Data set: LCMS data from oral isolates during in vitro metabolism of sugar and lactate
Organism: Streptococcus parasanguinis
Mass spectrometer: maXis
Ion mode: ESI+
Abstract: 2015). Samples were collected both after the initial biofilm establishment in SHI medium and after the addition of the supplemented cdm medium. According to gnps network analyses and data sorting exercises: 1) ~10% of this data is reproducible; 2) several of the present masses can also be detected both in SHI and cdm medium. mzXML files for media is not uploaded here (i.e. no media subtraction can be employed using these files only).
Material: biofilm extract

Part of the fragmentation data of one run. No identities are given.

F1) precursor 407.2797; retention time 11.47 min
mz	Relative intensity
98.9900	11
107.0852	11
124.9980	9
166.0629	9
184.0731	100
185.0771	22
210.1881	9
264.2682	57
265.2672	11
326.7833	11
327.2115	9
398.3464	23
399.3486	27
407.2757	84

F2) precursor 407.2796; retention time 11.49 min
mz	Relative intensity
93.0678	10
105.0704	10
128.9840	9
182.1186	9
184.0729	100
189.1356	10
264.2656	42
265.2659	10
335.2706	9
342.2816	10
370.2961	10
391.1745	10
398.8437	9
407.2778	95

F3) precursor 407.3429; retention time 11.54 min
mz	Relative intensity
125.0001	12
184.0740	100
185.0764	19
233.9589	9
264.2645	39
265.2697	14
266.2854	15
335.2704	9
347.9491	12
370.3188	10
377.2639	9
385.7925	9
399.8515	12
407.3416	40

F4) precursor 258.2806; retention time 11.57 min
mz	Relative intensity
107.0564	29
130.8918	16
199.1900	18
206.9032	32
217.0848	30
217.8655	24
219.2130	24
232.9373	27
246.8531	20
258.2792	100

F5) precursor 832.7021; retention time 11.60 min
mz	Relative intensity
124.9988	11
184.0748	100
185.0767	21
226.9471	14
267.0949	11
374.2936	11
376.0089	16
559.1279	11
652.5917	31
653.6198	33
756.7539	13
776.5864	16
777.5941	12
829.6966	18

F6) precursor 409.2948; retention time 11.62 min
mz	Relative intensity
125.0008	17
184.0724	100
185.0775	45
264.2692	60
265.2685	14
266.2855	13
335.7700	13
366.8726	12
398.3374	20
399.3386	13
399.8458	12
400.3436	12
407.3431	25
409.2912	35

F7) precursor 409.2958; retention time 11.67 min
mz	Relative intensity
124.9985	9
166.0732	8
184.0726	100
186.0662	7
264.2672	47
265.2754	15
265.9673	7
317.1943	8
362.8771	9
363.2980	7
368.3874	8
378.7729	7
407.1937	7
407.3623	7

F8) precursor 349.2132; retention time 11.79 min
mz	Relative intensity
150.1231	11
198.8700	13
213.0948	13
214.9173	10
230.8611	10
306.1002	11
307.2049	9
309.2189	11
310.2296	12
331.2629	10
335.1646	12
347.0956	13
347.2703	10
349.2093	100

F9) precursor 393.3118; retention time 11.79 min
mz	Relative intensity
184.0719	71
191.1854	83
226.2135	67
227.2257	79
283.3164	92
296.9252	71
325.9022	88
343.2834	68
344.0360	88
344.6527	80
350.2543	81
351.9435	71
372.2744	97
385.3428	100

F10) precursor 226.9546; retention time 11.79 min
mz	Relative intensity
90.9772	100
98.0930	57
98.9562	46
117.9561	56
132.9764	53
145.9246	45
146.9892	40
181.9548	46
190.9351	42
203.1416	69
205.1377	60
208.1731	52
225.0589	40
225.2112	41

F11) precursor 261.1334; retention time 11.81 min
mz	Relative intensity
131.0830	9
176.9374	7
192.9949	7
200.1404	5
203.1453	12
204.1527	6
217.0730	6
221.8817	8
244.1277	5
245.0427	8
259.1181	6
259.1982	6
259.2815	5
261.1305	100

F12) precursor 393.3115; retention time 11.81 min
mz	Relative intensity
167.0286	11
194.1190	12
226.2181	20
264.2498	11
267.0914	11
270.0724	12
287.9615	14
331.1833	11
331.2123	11
337.2958	11
348.9930	11
385.3352	13
391.2253	12
393.3064	100

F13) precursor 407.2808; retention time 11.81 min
mz	Relative intensity
121.1045	8
125.0011	7
184.0729	100
251.1806	9
263.2672	8
264.2683	53
281.1849	9
327.2863	9
335.2667	8
342.8707	7
356.2992	9
395.1400	8
398.3404	9
407.2758	46

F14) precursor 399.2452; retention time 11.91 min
mz	Relative intensity
165.0462	11
172.1149	22
177.1201	12
184.0705	10
321.2068	12
337.2701	24
338.2728	14
339.2225	24
340.2283	12
358.1868	14
368.0052	10
381.2358	30
383.2590	11
399.2406	100

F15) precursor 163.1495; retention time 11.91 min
mz	Relative intensity
93.0696	38
103.0563	40
118.0663	31
120.0816	36
121.1066	46
134.0987	63
135.1045	100
146.0859	74
147.1098	36
149.0764	34
149.1251	49
160.9530	34
161.0641	35
161.1121	51

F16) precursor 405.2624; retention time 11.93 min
mz	Relative intensity
124.9983	11
184.0728	58
205.2020	7
226.1052	9
264.2684	34
265.2673	8
269.0725	7
337.2694	100
338.2757	23
362.9035	8
366.0114	8
398.3365	7
398.8515	8
399.3365	9

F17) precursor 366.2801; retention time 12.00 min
mz	Relative intensity
189.0424	11
335.1466	10
336.2521	13
338.2359	11
347.2956	100
347.7933	31
348.7939	10
352.3135	13
354.2657	19
356.2982	22
356.8007	17
356.9056	12
357.2955	21
362.8961	12

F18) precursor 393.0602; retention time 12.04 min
mz	Relative intensity
116.0530	23
137.1349	5
171.0808	5
172.1147	100
173.1179	17
174.1116	4
184.0717	5
188.9681	12
204.0884	11
264.2753	14
325.2130	5
350.2999	7
360.0168	5
393.0550	66

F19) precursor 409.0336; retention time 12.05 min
mz	Relative intensity
124.9991	22
131.0034	7
184.0729	100
185.0764	16
187.0856	7
224.1763	8
264.2698	42
265.2713	15
270.9792	7
326.0175	9
349.3464	6
398.3497	11
398.8419	8
399.8386	8

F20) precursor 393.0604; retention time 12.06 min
mz	Relative intensity
116.0529	29
119.0546	6
172.1156	100
173.1169	7
184.0719	10
188.9662	10
190.9645	6
204.0899	17
264.2729	9
322.8808	5
337.2814	7
339.6833	5
350.3036	8
383.2481	6

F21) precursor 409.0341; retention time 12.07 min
mz	Relative intensity
98.9880	15
121.1045	8
124.9990	13
184.0733	100
264.2676	44
265.2684	19
295.1555	8
303.9836	9
315.2522	8
350.3022	9
350.3514	8
392.2872	9
394.7921	8
397.8745	10

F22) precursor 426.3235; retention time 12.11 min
mz	Relative intensity
104.1097	75
131.0057	98
180.0458	82
184.0710	88
188.1134	90
192.9564	65
257.1870	68
264.2697	100
286.2184	97
288.9217	76
377.2796	65
382.2982	68
403.2559	97
424.3933	69

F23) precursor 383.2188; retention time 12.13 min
mz	Relative intensity
116.0542	22
136.9276	9
151.1516	6
157.1458	6
162.9565	11
172.1155	78
173.1177	27
184.0710	7
198.0234	6
315.0121	9
327.2261	6
337.1573	7
355.1922	10
383.2139	100

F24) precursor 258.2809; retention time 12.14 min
mz	Relative intensity
150.0014	38
184.8765	17
216.9516	31
217.0732	34
255.2406	33
258.2826	100

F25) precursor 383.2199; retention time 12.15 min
mz	Relative intensity
116.0532	23
117.0572	5
118.0491	3
135.0015	3
154.0773	3
172.1153	100
173.1203	10
174.1101	7
365.7641	3
383.2168	86

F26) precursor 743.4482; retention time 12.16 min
mz	Relative intensity
116.0511	9
117.0595	5
118.0491	4
134.9991	4
146.9802	4
156.1360	6
172.1158	50
172.1445	5
174.1120	7
184.0733	7
383.2157	100
384.2173	25
385.2109	13
419.3266	4

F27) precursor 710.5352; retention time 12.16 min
mz	Relative intensity
116.0528	21
118.0470	6
172.1148	52
177.1653	7
184.0817	6
196.1123	6
200.9889	7
226.9492	11
248.0772	7
356.8518	6
383.2156	100
384.2182	48
385.2081	8
427.2083	6

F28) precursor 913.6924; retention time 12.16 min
mz	Relative intensity
159.1278	6
172.1168	27
337.0987	5
338.2763	6
339.2726	5
374.9444	5
383.2146	100
384.2152	14
385.2172	10
526.3292	6
553.2492	7
554.2535	6
640.8349	5
730.2726	5

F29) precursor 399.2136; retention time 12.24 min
mz	Relative intensity
91.0552	6
156.1419	5
184.0730	18
243.0732	4
256.8743	4
264.2679	6
307.1808	4
307.2401	4
348.9931	4
356.7954	4
361.1392	4
365.1445	4
378.7769	4
399.2101	100

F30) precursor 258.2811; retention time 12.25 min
mz	Relative intensity
162.0609	29
217.0878	20
225.8780	29
243.0966	32
258.2776	100

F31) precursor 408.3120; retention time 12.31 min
mz	Relative intensity
124.9983	21
135.0061	14
184.0729	100
192.1375	11
221.1766	23
236.1592	11
250.1766	32
251.1838	13
264.2687	83
265.2713	18
266.1711	17
363.8065	10
398.8453	9
406.2964	11

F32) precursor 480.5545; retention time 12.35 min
mz	Relative intensity
140.1437	12
172.1147	19
174.1084	8
178.0538	12
204.0903	9
236.0305	8
285.0265	11
287.0269	8
352.3099	8
439.1334	87
440.1355	23
441.1315	100
442.1344	16
478.3279	12

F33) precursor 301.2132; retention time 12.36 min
mz	Relative intensity
111.1200	11
142.1701	10
182.1589	9
216.9296	10
231.8664	9
240.2371	11
241.2292	10
243.0625	8
255.1771	8
257.2458	23
258.2488	19
259.2017	9
299.1764	8
301.2111	100

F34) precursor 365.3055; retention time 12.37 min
mz	Relative intensity
122.1054	9
137.1303	11
184.0702	12
185.0768	11
192.0590	14
193.1527	10
219.2072	9
226.9441	9
241.0746	9
276.2233	12
297.0974	11
304.3413	16
325.2060	9
365.3052	100

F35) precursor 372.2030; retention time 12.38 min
mz	Relative intensity
96.0793	17
108.0471	9
133.1052	10
138.1319	17
139.1356	35
140.1437	26
172.1144	18
175.9648	11
200.0838	21
243.0726	13
260.0727	31
302.2128	10
332.2885	11
372.2002	100

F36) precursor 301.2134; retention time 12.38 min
mz	Relative intensity
138.9776	8
152.1197	8
196.1794	9
202.8754	7
240.2448	23
257.2458	9
258.2504	6
258.9839	8
275.2606	13
282.2092	11
283.2599	9
284.1449	7
288.1139	8
301.2093	100

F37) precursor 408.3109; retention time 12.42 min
mz	Relative intensity
125.0015	7
150.0871	7
164.1044	14
178.1217	14
184.0738	100
185.0741	6
206.1498	6
221.1752	34
236.1592	14
250.1783	41
251.1808	9
264.2675	38
266.1713	16
398.3429	9

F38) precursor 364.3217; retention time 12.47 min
mz	Relative intensity
90.9773	15
158.9596	13
161.0188	10
172.0348	14
221.0081	8
226.9476	15
227.1539	10
264.2628	9
265.2706	14
303.2970	9
306.2761	11
348.1645	9
362.2310	13
364.3165	100

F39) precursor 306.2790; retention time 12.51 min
mz	Relative intensity
174.9840	55
200.8535	67
209.1105	77
213.2461	69
222.9712	52
265.1436	44
267.1859	45
304.2996	57
306.2747	100

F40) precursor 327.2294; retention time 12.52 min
mz	Relative intensity
97.1042	10
108.0885	10
118.0665	9
122.1032	9
139.1137	13
168.1521	10
182.1778	8
183.1084	8
224.1616	9
266.2529	19
270.9958	12
286.3095	7
287.3173	8
327.2259	100

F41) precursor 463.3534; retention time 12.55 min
mz	Relative intensity
147.1100	12
149.0499	14
169.9867	14
175.1473	12
200.9523	11
206.1111	12
278.2047	12
310.3121	11
349.8972	12
382.1737	11
399.1844	12
422.2943	12
461.4633	14
463.3511	100

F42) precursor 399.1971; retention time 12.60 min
mz	Relative intensity
116.0529	33
172.1154	100
173.1169	16
174.1118	7
177.1255	4
184.0733	5
264.2690	7
265.2732	4
318.9982	6
357.3031	4
378.2892	5
379.2961	5
387.7809	4
399.1937	16

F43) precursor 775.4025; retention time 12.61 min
mz	Relative intensity
116.0503	20
172.1151	37
173.1196	8
174.1091	8
184.0734	26
243.9288	7
399.1949	100
400.1994	19
401.1949	12
488.4158	7
494.5645	10
495.5671	8
712.5637	7
773.5789	7

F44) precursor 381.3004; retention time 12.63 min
mz	Relative intensity
95.0849	8
105.0704	9
109.1002	8
135.0038	6
155.0373	6
168.9944	8
176.9349	8
184.0709	7
228.9633	6
321.2166	6
339.1444	7
347.1886	6
365.1212	6
381.2968	100

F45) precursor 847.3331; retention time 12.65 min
mz	Relative intensity
116.0541	6
128.1441	7
156.1382	14
172.1161	31
286.0343	5
352.1070	12
354.1060	6
395.1624	5
455.1292	100
456.1303	19
457.1271	50
458.1310	8
471.1037	6
847.3259	8

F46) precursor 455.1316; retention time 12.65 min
mz	Relative intensity
116.0551	14
149.1423	10
156.1352	10
172.1163	17
184.0737	9
269.2361	9
286.1815	9
352.1082	12
395.1584	10
415.1877	100
416.1873	36
417.1870	10
428.8267	10
455.1254	23

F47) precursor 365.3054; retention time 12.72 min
mz	Relative intensity
123.1213	7
130.0780	7
134.1082	7
147.1165	8
157.0972	8
159.1162	9
184.0725	8
187.1566	8
199.1509	8
226.9488	8
269.2329	7
296.8643	8
363.2549	8
365.3030	100

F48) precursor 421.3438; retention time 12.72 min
mz	Relative intensity
116.0553	4
125.0011	4
172.1185	8
184.0749	5
218.9156	4
254.2483	11
266.2819	4
295.2002	4
307.2229	4
329.2779	4
382.0734	4
400.0870	7
405.3529	4
421.3380	100

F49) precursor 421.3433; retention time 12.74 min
mz	Relative intensity
125.0055	4
147.1198	5
149.0184	5
158.9673	4
172.1172	5
184.0725	6
186.1288	5
226.9522	5
300.0032	5
310.3081	10
365.2850	5
370.3078	5
382.0805	9
421.3398	100

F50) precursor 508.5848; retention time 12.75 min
mz	Relative intensity
135.0039	14
252.8712	11
256.2975	10
282.2794	12
288.0294	10
315.2136	9
346.7996	11
371.2620	18
441.1808	10
463.0767	10
467.3434	11
489.1598	10
506.4184	9
508.5790	100

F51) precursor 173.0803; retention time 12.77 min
mz	Relative intensity
125.1324	9
130.9648	11
135.1057	13
145.0751	13
171.1408	11
173.0785	100

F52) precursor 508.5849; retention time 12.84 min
mz	Relative intensity
150.1281	10
200.9578	11
264.0409	9
292.1406	8
376.0394	8
381.2929	9
382.3018	8
463.3116	10
465.1972	9
466.1819	8
467.3170	10
506.5074	9
506.5880	9
508.5818	100

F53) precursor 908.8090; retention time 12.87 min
mz	Relative intensity
146.9786	13
378.3327	100
379.3391	17
380.3429	19
465.3355	17
553.4528	52
554.4656	30
779.6031	14
836.6601	13
837.6848	14
904.6486	16
904.6848	20
905.6488	15
905.6992	15

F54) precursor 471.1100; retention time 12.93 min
mz	Relative intensity
116.0541	16
128.1441	13
172.1125	17
199.1501	8
200.9532	20
226.9374	7
227.0727	22
227.0975	10
319.2284	8
403.3105	8
431.1643	39
432.1685	11
469.4932	8
471.1033	100

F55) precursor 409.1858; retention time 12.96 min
mz	Relative intensity
116.0541	12
128.1453	6
135.0043	4
172.1149	100
173.1183	9
174.1122	8
184.0718	29
185.0761	5
204.0858	28
205.0888	4
206.0797	6
264.2687	22
265.2739	12
270.9785	4

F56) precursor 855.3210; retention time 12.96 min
mz	Relative intensity
150.1301	11
338.9894	13
400.2627	12
445.3741	18
446.3845	12
447.1398	100
447.3671	18
448.1421	14
449.1320	26
450.1334	12
472.9320	13
583.8690	11
720.8839	12
853.6777	13

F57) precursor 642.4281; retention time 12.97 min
mz	Relative intensity
172.1127	10
240.8421	8
264.2686	8
310.3061	9
331.2007	8
335.2623	8
338.1508	9
369.2119	9
524.2294	8
554.3550	13
554.8565	8
640.6014	9
640.6718	11
642.4216	100

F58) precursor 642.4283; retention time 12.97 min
mz	Relative intensity
155.0987	74
233.1735	56
302.2122	58
311.2919	86
401.1071	60
415.9293	64
424.2791	63
432.1779	60
467.2813	60
471.1028	100
583.3826	57
630.1718	78
639.6110	65
640.5894	79

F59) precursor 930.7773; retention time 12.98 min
mz	Relative intensity
167.1439	6
172.1122	16
359.2646	7
399.9760	6
409.1888	9
422.3177	6
471.1914	7
517.0796	7
522.5922	100
523.5944	38
524.6003	13
525.5999	6
542.9481	7
568.9711	6

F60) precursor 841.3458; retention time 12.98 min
mz	Relative intensity
116.0512	21
146.9828	15
172.1140	27
184.0739	70
227.0776	28
431.1633	100
432.1642	31
433.1614	15
652.5989	22
654.6102	24
836.6700	21
837.6556	34
838.6791	23
839.6854	17

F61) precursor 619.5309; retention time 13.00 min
mz	Relative intensity
247.9352	25
264.2717	21
349.9644	24
353.9541	23
393.9716	47
413.9637	20
477.9825	29
540.0016	78
558.0115	23
616.4333	31
617.4597	20
617.5079	31
617.5699	20
619.5253	100

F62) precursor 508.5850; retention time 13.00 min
mz	Relative intensity
137.0683	14
149.1003	9
164.0807	9
169.9938	11
172.9913	10
302.1459	28
334.1057	16
353.1570	11
465.2956	11
466.3351	9
471.0985	25
506.2287	52
506.4657	15
508.5795	100

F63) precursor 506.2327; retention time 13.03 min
mz	Relative intensity
116.0526	18
159.1396	22
172.9907	18
175.0147	19
226.9524	23
256.2896	18
260.0886	20
270.3101	19
301.1367	18
334.1049	24
503.8156	20
504.4420	22
504.5383	19
506.2259	100

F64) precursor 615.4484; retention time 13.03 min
mz	Relative intensity
150.1176	74
173.0786	73
197.0825	68
210.0891	58
450.3365	66
506.2768	70
543.9354	56
555.1602	54
571.4889	61
596.3941	82
596.4962	62
612.2745	100
612.5530	94
613.5228	69

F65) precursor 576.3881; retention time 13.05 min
mz	Relative intensity
171.0020	5
184.8891	5
198.2241	5
205.0914	5
243.9340	5
370.9189	5
399.3151	6
535.4197	6
565.8795	5
573.4150	7
573.5164	5
574.4162	5
574.5265	7
576.3799	100

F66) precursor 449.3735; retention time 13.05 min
mz	Relative intensity
140.0606	9
167.9906	15
243.0728	14
269.1858	7
278.1504	9
293.2290	8
360.3589	7
379.2828	8
379.3371	10
381.2971	12
410.3022	10
447.3123	12
447.3870	9
449.3684	100

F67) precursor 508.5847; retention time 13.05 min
mz	Relative intensity
116.0512	14
118.0465	9
135.0101	8
172.1137	79
173.1189	11
173.1427	9
174.1085	30
236.0325	8
449.3194	8
465.3340	10
506.2268	21
506.3887	12
506.4660	12
508.5782	100

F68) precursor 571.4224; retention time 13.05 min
mz	Relative intensity
179.1062	26
207.1342	21
220.0792	21
226.9610	20
239.1307	23
246.1529	20
298.1672	21
314.2834	23
446.2115	21
501.0558	24
530.2424	23
531.4805	36
568.5731	46
569.4464	100

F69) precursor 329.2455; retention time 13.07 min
mz	Relative intensity
125.1295	48
162.9083	62
260.2395	40
261.1264	53
267.2619	53
268.2690	77
269.2641	40
282.2779	41
286.2765	100
287.2920	38
289.1537	32
311.2950	55
326.9905	68
327.2223	64

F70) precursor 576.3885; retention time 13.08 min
mz	Relative intensity
150.1277	61
151.1191	61
172.1176	68
175.1141	90
222.9701	64
226.1761	76
244.1733	69
375.3242	69
375.9105	72
537.3061	79
538.3985	72
551.9810	68
574.4357	100
574.5225	85

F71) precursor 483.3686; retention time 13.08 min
mz	Relative intensity
100.0218	6
109.1000	7
135.1188	6
263.1983	7
317.1901	7
440.1353	7
440.2952	7
441.2977	10
480.4615	10
480.5504	25
481.4619	7
481.5495	13
481.5864	9
483.3620	100

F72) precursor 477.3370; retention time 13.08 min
mz	Relative intensity
135.0008	24
172.1178	15
173.1243	14
256.2897	16
270.9799	29
392.2675	16
411.2015	19
428.8079	17
473.2926	18
474.0902	15
475.0924	23
475.3199	100
475.3798	16
475.4019	16

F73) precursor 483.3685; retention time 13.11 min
mz	Relative intensity
150.1311	24
172.1156	30
186.1296	29
242.2953	25
261.2194	24
263.0753	28
445.3075	23
480.4488	32
480.5473	100
481.2712	27
481.3533	23
481.4597	29
481.5504	45
481.8074	24

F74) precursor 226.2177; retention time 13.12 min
mz	Relative intensity
100.0754	11
114.0863	9
116.9698	11
131.0823	10
142.1193	10
143.9592	9
157.0849	15
158.9637	10
167.1434	12
170.1258	11
184.1022	9
200.9736	9
224.2047	10
226.2138	100

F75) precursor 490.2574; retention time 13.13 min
mz	Relative intensity
135.0076	34
150.1274	62
150.9354	31
158.9662	30
200.9538	30
218.9214	29
241.1102	29
267.1842	35
337.2721	34
447.3129	32
450.1290	35
487.1176	100
488.1155	56
488.3117	40

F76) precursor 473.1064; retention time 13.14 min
mz	Relative intensity
116.0510	15
172.1140	22
174.1085	13
177.0502	10
200.9491	20
265.9590	10
270.9720	20
286.0329	13
436.2945	9
471.0992	100
471.2454	19
471.3250	9
471.3669	19
473.0997	81

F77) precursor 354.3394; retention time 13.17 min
mz	Relative intensity
90.9709	5
109.0997	5
110.9220	4
125.1358	5
139.1313	5
216.9232	6
218.1166	6
218.9185	6
247.2328	5
295.0985	4
331.2962	11
332.2995	4
352.2922	4
354.3346	100

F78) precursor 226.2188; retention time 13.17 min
mz	Relative intensity
55.9912	78
90.9785	83
96.9407	67
112.1178	63
116.9717	80
134.0909	65
140.1473	76
142.1571	70
143.9638	91
156.9799	57
158.9660	75
161.9685	74
184.0938	70
184.9833	100

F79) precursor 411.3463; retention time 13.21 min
mz	Relative intensity
107.0832	15
168.0024	11
184.0737	8
190.9216	7
226.9411	8
264.2685	13
265.2831	11
371.1621	11
391.8597	11
394.2546	13
409.1739	6
409.2285	12
409.2768	9
411.3443	100

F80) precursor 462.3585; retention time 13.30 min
mz	Relative intensity
165.0210	3
166.0812	3
184.0739	4
192.9207	3
226.9503	3
254.2467	3
255.9314	3
258.9521	3
291.1522	2
393.2949	9
444.2992	3
459.3458	3
460.3873	4
462.3551	100

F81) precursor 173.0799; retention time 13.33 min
mz	Relative intensity
134.0967	12
135.1057	11
143.0733	11
173.0786	100

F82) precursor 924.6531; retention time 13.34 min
mz	Relative intensity
158.9699	14
226.9483	18
259.0888	15
261.1292	97
271.3171	13
475.3841	100
477.4113	14
479.3413	19
641.4000	14
663.4611	14
687.4492	17
688.4358	14
724.8088	14
921.7386	19

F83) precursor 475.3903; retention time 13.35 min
mz	Relative intensity
135.0004	20
139.1043	10
166.0887	10
172.1175	25
173.1170	21
210.0728	11
310.3107	11
311.3177	10
320.8636	10
365.2811	10
395.1641	11
472.1121	14
473.1009	94
475.3859	100

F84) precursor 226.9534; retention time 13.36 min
mz	Relative intensity
90.9792	89
114.9560	100
116.9748	75
144.9600	95
158.9698	89
160.9936	66
184.2102	70
185.9930	42
211.1293	81
225.1384	63

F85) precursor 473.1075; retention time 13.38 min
mz	Relative intensity
116.0524	29
117.0615	10
135.0014	19
156.1420	11
172.1153	71
173.1161	29
174.1086	10
200.9509	10
309.3088	11
418.6708	10
458.3221	9
471.1040	100
471.2520	17
473.1037	92

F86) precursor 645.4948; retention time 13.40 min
mz	Relative intensity
150.1264	14
151.1322	6
215.1558	8
339.8891	8
411.2402	7
439.1418	7
466.3116	8
473.6504	7
554.3713	7
556.5430	7
643.4380	8
643.4899	8
643.5912	7
645.4878	100

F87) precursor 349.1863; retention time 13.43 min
mz	Relative intensity
140.9980	5
184.9848	5
186.1886	6
236.9335	3
307.1811	5
347.1516	5
349.1845	100

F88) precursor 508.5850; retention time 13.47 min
mz	Relative intensity
139.1137	3
150.1623	3
208.0758	3
217.1143	3
253.1434	3
271.9992	3
283.2532	4
316.7984	3
320.1226	3
430.9765	3
438.9914	3
482.9075	3
506.4539	4
508.5801	100

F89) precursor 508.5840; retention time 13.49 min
mz	Relative intensity
119.0873	4
137.1374	3
197.1284	3
256.2988	5
270.3117	4
270.9763	8
284.3240	5
324.1950	3
361.0527	3
441.2881	4
467.2834	4
506.4684	9
506.5755	3
508.5816	100

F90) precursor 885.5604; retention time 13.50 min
mz	Relative intensity
150.1284	10
217.1015	12
218.1084	14
226.9500	18
352.9157	8
603.2956	11
604.3038	14
685.3788	15
686.3707	9
687.3920	8
748.5353	10
881.6662	8
882.7028	11
885.5540	100

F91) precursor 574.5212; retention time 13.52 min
mz	Relative intensity
123.1214	18
199.1875	17
282.2716	18
283.2601	18
370.1012	19
441.2839	18
530.4241	17
534.0373	34
535.0544	16
536.0383	36
571.4544	17
572.4634	17
572.5254	21
574.5181	100
